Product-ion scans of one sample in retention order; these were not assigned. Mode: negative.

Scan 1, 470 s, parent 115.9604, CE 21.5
Product m/z	abundance
99.924	1.00
69.466	0.17
69.470	0.10
115.960	0.07

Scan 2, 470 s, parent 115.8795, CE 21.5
Product m/z	abundance
99.924	1.00
68.871	0.14
68.866	0.11
115.879	0.05

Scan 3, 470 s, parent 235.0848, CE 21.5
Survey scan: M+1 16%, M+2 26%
Product m/z	abundance
71.077	1.00
145.015	0.76
146.959	0.68
90.932	0.66
103.919	0.66
71.080	0.55
199.850	0.48
178.040	0.46
71.084	0.37
71.072	0.34
106.928	0.27
102.932	0.26
66.884	0.25
80.967	0.22

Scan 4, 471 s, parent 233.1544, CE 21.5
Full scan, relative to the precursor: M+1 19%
Product m/z	abundance
233.154	1.00
159.064	0.02
123.077	0.01

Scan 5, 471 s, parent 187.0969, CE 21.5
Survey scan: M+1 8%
Product m/z	abundance
187.097	1.00
125.096	0.50
159.893	0.10
158.892	0.07
142.897	0.06
143.898	0.06
115.919	0.02
116.927	0.02
113.925	0.02
169.086	0.02
99.925	0.02
126.099	0.02
143.070	0.02
125.060	0.01
59.012	0.01

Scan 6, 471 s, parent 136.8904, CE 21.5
Product m/z	abundance
136.890	1.00
93.033	0.10
93.044	0.02

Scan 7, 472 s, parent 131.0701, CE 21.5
Product m/z	abundance
113.925	1.00
99.924	0.41
87.044	0.30
131.070	0.24
71.048	0.21
85.064	0.16
98.938	0.06
81.008	0.04
50.074	0.03

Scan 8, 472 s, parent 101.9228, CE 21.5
Product m/z	abundance
99.924	1.00
101.923	0.55

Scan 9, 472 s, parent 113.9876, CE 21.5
Product m/z	abundance
68.994	1.00
69.998	0.85
97.930	0.42
113.988	0.16

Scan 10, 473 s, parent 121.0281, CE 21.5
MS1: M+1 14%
Product m/z	abundance
121.028	1.00
94.028	0.06
58.019	0.03
74.040	0.02

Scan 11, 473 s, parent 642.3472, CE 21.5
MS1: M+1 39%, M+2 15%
Product m/z	abundance
158.974	1.00
115.919	0.32
100.932	0.17
71.022	0.13
472.336	0.09
500.365	0.05
403.201	0.04
404.201	0.04
243.123	0.03
587.010	0.03
516.213	0.03
355.431	0.03
55.080	0.02

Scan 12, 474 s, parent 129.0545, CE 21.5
Product m/z	abundance
69.903	1.00
99.924	0.56
85.028	0.42
84.937	0.18
129.054	0.18
101.023	0.17
52.004	0.08

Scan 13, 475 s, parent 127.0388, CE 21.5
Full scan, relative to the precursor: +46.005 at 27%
Product m/z	abundance
83.049	1.00
127.039	0.45
96.118	0.22
116.082	0.22

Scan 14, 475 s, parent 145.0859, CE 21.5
Product m/z	abundance
115.919	1.00
100.932	0.65
116.919	0.10
99.924	0.07
70.051	0.07
101.932	0.07
116.927	0.05
83.049	0.03
101.059	0.02
145.086	0.02

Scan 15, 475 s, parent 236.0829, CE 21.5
Product m/z	abundance
178.040	1.00
176.024	0.76
70.966	0.49
103.919	0.37
236.083	0.27
91.930	0.26
174.009	0.16
145.930	0.12
131.859	0.10
144.873	0.10
116.125	0.10
196.251	0.09
113.035	0.09

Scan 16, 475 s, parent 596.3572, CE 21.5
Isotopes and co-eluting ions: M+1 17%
Product m/z	abundance
112.984	1.00
68.994	0.07
351.041	0.07
70.965	0.07
564.978	0.07
281.766	0.06

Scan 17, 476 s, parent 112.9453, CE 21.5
Product m/z	abundance
68.994	1.00

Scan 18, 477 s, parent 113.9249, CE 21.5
Product m/z	abundance
113.925	1.00
68.994	0.30
69.998	0.22
97.930	0.11
71.101	0.02
71.097	0.01
70.028	0.01
75.958	0.01

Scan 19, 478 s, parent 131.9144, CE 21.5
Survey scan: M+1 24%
Product m/z	abundance
115.919	1.00
99.924	0.07
100.932	0.06

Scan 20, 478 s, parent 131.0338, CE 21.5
Product m/z	abundance
113.925	1.00
99.924	0.36
87.044	0.29
70.931	0.20
85.064	0.15
131.034	0.10
120.866	0.04
113.947	0.04
98.938	0.04
91.014	0.04

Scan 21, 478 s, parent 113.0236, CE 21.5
Product m/z	abundance
68.994	1.00

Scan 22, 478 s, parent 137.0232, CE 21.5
Product m/z	abundance
137.023	1.00
93.033	0.67
71.073	0.36
71.078	0.25
71.081	0.21
94.028	0.11

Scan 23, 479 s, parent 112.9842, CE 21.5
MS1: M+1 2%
Product m/z	abundance
68.994	1.00
112.984	0.10

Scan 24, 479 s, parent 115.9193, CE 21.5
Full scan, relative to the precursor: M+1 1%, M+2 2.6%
Product m/z	abundance
115.919	1.00
99.924	0.12

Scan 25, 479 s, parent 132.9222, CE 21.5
Product m/z	abundance
115.919	1.00
132.922	0.18
100.932	0.07
116.919	0.04

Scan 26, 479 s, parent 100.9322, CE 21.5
Product m/z	abundance
100.932	1.00
71.071	0.01

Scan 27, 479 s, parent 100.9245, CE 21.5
Product m/z	abundance
100.932	1.00
99.924	0.34
100.925	0.31
101.023	0.01
100.966	0.01
100.901	0.01

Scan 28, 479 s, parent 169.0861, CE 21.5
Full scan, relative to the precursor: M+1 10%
Product m/z	abundance
125.096	1.00
169.086	0.45
71.049	0.08
125.060	0.06
97.065	0.06
69.033	0.03
136.831	0.03

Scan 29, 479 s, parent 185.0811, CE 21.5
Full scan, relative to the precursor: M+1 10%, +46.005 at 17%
Product m/z	abundance
141.091	1.00
185.081	0.68
156.894	0.65
140.898	0.41
125.096	0.21
123.080	0.19
138.890	0.07
139.889	0.07
157.908	0.05

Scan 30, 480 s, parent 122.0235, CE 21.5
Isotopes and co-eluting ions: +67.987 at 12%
Product m/z	abundance
122.024	1.00
94.028	0.36
70.700	0.34
102.328	0.06
110.440	0.05
100.317	0.05
66.230	0.05
109.682	0.04

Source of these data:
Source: Solanum lycopersicum
MS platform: Thermo Q Exactive Plus Orbitrap
Preparation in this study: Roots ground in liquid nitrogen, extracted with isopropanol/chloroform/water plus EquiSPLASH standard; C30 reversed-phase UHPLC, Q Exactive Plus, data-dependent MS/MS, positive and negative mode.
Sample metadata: strain: Moneymaker; material: roots; extract: isopropanol/chloroform/methanol lipid extraction; treatment: control (no waterlogging); method: C30 reversed phase, negative mode
Study: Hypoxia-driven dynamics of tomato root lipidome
